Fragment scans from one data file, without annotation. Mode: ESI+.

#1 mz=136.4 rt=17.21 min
# Product m/z;height (%)
91.0;11
115.5;4
119.0;36
123.9;100
124.5;14
125.0;4
133.0;25

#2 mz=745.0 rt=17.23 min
# Product m/z;height (%)
319.2;100
320.2;16
401.3;54
402.3;12
425.3;89
426.3;28
519.3;6
543.4;62
544.4;24
625.3;98
626.3;27

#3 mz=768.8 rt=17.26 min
# Product m/z;height (%)
454.1;13
468.3;8
469.3;12
537.3;7
554.2;16
567.4;18
568.3;88
569.3;26
622.3;12
649.4;19
650.3;100
651.3;53
652.5;9
667.4;24
668.3;40
669.4;11
732.6;7
733.5;19
749.5;12
750.4;52
751.3;98
752.4;32

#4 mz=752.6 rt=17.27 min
# Product m/z;height (%)
468.2;4
568.3;41
569.4;8
650.4;29
651.3;25
652.5;5
667.3;7
668.3;12
723.6;3
733.4;100
734.5;23

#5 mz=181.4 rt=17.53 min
# Product m/z;height (%)
119.0;6
125.0;3
135.9;25
136.9;4
153.1;4
154.0;3
160.5;8
163.0;16
164.0;11
164.9;100

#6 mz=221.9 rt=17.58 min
# Product m/z;height (%)
103.9;98
116.9;11
118.0;19
129.0;9
133.0;6
134.0;5
161.9;5
163.1;17
175.0;34
176.1;19
177.0;37
178.1;9
189.1;3
193.2;5
199.0;4
200.4;4
203.0;100
204.1;44
205.0;15
210.0;8
213.0;3

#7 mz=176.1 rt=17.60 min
# Product m/z;height (%)
59.9;46
114.1;4
115.9;34
130.0;28
131.0;3
157.0;100
158.0;76
158.9;59

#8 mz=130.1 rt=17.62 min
# Product m/z;height (%)
60.0;9
69.9;100
71.0;4
84.0;18
88.0;16
112.0;14

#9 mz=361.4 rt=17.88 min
# Product m/z;height (%)
118.0;6
181.0;6
201.0;10
214.0;40
217.0;39
218.0;9
229.9;5
243.2;6
244.0;9
245.0;81
246.1;13
271.0;9
301.2;5
316.2;5
324.2;6
324.9;100
326.0;22
338.5;5
342.0;23
343.0;44
344.0;16
351.3;5

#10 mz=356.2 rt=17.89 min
# Product m/z;height (%)
130.0;16
140.0;16
147.1;11
176.0;100
208.1;8
226.0;12
229.2;10
237.2;8
240.1;13
250.2;17
256.2;9
258.2;8
265.0;11
280.2;8
298.2;18
306.9;11
311.3;8
312.2;10
323.3;12
337.2;40
338.3;59
339.2;59

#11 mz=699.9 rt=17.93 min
# Product m/z;height (%)
201.2;8
267.2;14
268.3;3
285.1;5
303.2;80
304.2;11
319.2;20
367.3;7
381.3;50
382.3;10
385.3;100
386.3;19
397.3;9
401.3;8
499.4;32
500.5;10
515.3;15
516.4;3
580.4;5
581.4;68
582.4;18
681.4;8

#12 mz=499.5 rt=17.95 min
# Product m/z;height (%)
165.0;5
167.9;9
185.2;17
201.0;4
299.3;67
303.2;4
315.4;12
381.2;100
382.4;21
397.3;9
398.0;5

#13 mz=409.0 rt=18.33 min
# Product m/z;height (%)
161.0;6
228.1;6
238.1;16
239.1;10
240.0;90
241.1;14
250.2;7
252.1;7
253.1;5
254.1;7
255.2;6
376.2;49
377.3;16
378.2;70
379.3;7
382.3;6
390.2;27
391.3;17
392.3;25
393.2;41
394.3;10
395.2;100

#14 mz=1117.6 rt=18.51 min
# Product m/z;height (%)
394.3;100
395.3;6
396.5;30
862.6;5
1070.1;6
1071.7;6
1075.6;28
1083.3;5
1084.2;24
1084.7;71
1085.3;6
1085.9;12
1097.3;17

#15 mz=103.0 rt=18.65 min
# Product m/z;height (%)
71.9;5
73.9;100
83.9;10
84.9;11

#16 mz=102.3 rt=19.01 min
# Product m/z;height (%)
55.9;8
71.9;3
74.0;100
82.8;10
83.9;57
84.9;4
90.7;5

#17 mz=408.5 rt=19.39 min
# Product m/z;height (%)
238.0;8
239.1;5
240.0;100
241.1;14
252.0;5
376.2;14
377.2;6
390.3;21
391.3;7
393.2;22
394.3;5

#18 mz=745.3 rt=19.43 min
# Product m/z;height (%)
319.2;87
320.2;59
401.3;39
402.4;39
403.4;6
425.3;43
426.3;79
427.4;10
519.4;4
520.5;5
543.4;21
544.5;63
545.4;14
625.4;26
626.4;100
627.5;19

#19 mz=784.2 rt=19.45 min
# Product m/z;height (%)
393.4;12
455.2;15
484.3;18
509.6;18
510.4;13
523.5;26
537.2;8
554.6;16
582.3;9
582.8;12
583.5;56
584.5;20
622.4;8
665.5;68
666.6;31
683.5;17
750.6;22
751.6;54
752.5;21
765.6;50
766.4;100
767.3;36

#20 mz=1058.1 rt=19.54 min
# Product m/z;height (%)
394.4;100
395.4;45
684.6;5
928.6;4
964.1;19
1022.6;4

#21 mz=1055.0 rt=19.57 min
# Product m/z;height (%)
394.4;100
395.5;17
658.2;4
875.9;9

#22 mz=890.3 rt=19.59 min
# Product m/z;height (%)
394.4;100
555.1;5
651.4;6
849.4;8
860.4;12

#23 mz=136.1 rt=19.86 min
# Product m/z;height (%)
79.0;4
88.9;32
91.0;21
103.1;5
107.0;37
117.0;23
118.0;4
119.0;100
124.0;27
124.5;4

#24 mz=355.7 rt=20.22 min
# Product m/z;height (%)
189.5;4
208.9;3
228.5;12
238.2;3
267.0;7
281.3;4
285.1;7
287.0;7
295.2;9
297.4;4
309.5;17
310.3;13
311.1;7
312.1;7
319.3;19
320.3;21
323.3;33
326.0;6
336.4;14
337.2;100
338.2;75
339.2;13

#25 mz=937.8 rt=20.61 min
# Product m/z;height (%)
862.3;49
872.7;41
873.3;34
886.8;79
896.2;42
897.1;36
902.7;28
903.9;59
907.7;43
911.7;35
912.6;34
913.6;35
915.2;28
916.5;26
918.2;40
919.5;31
920.2;43
921.0;90
921.8;100
922.8;99
924.0;43
925.0;42

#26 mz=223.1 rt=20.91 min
# Product m/z;height (%)
133.9;13
145.0;4
148.9;6
163.1;4
167.1;5
176.0;11
176.9;100
178.1;8
181.1;5
191.0;42
194.0;24
195.0;8
196.1;4
200.6;3
204.1;17
205.0;25
206.1;9
207.1;5
209.9;4
210.6;16
213.1;5
213.8;4

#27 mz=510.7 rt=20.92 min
# Product m/z;height (%)
329.0;25
330.0;8
364.0;4
365.1;100
366.2;17
389.2;6
392.3;27
393.3;11
394.3;3
396.3;4
475.1;24
476.2;6
491.2;30
492.3;14
493.2;10

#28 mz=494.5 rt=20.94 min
# Product m/z;height (%)
150.9;8
156.0;11
266.0;8
329.1;13
332.0;12
347.0;100
348.1;34
349.3;7
365.2;10
377.2;11
378.3;21
379.3;9
380.2;20
381.2;17
433.3;8
449.1;9
450.2;19
461.3;9
475.1;47
476.2;46
477.3;48
484.3;7

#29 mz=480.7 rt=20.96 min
# Product m/z;height (%)
140.0;14
156.1;52
251.1;24
252.1;12
291.0;11
300.0;8
315.0;11
316.0;10
325.2;15
363.3;26
364.3;44
365.3;84
366.2;30
382.2;25
384.1;8
446.0;59
447.3;21
448.3;14
461.3;41
462.1;82
463.1;100
464.1;33

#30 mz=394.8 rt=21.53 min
# Product m/z;height (%)
120.0;4
161.0;7
175.0;6
219.1;3
222.1;3
232.2;6
238.0;31
239.1;24
240.1;4
252.1;23
253.1;15
308.2;3
336.2;4
362.3;9
363.3;4
377.3;7
378.3;9
379.2;100
380.3;25

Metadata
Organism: Streptomyces coelicolor
Acquired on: LTQ FT
Preparation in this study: nanoDESI-MS directly from colonies on agar; polar and non-polar extraction solvents; LTQ FT instrument.
Method: nanoDESI-MS non-polar
Time: day 4
Material: colony on agar
Treatment: untreated control
Project: Streptomyces coelicolor vs. bacterial signaling molecules
Repository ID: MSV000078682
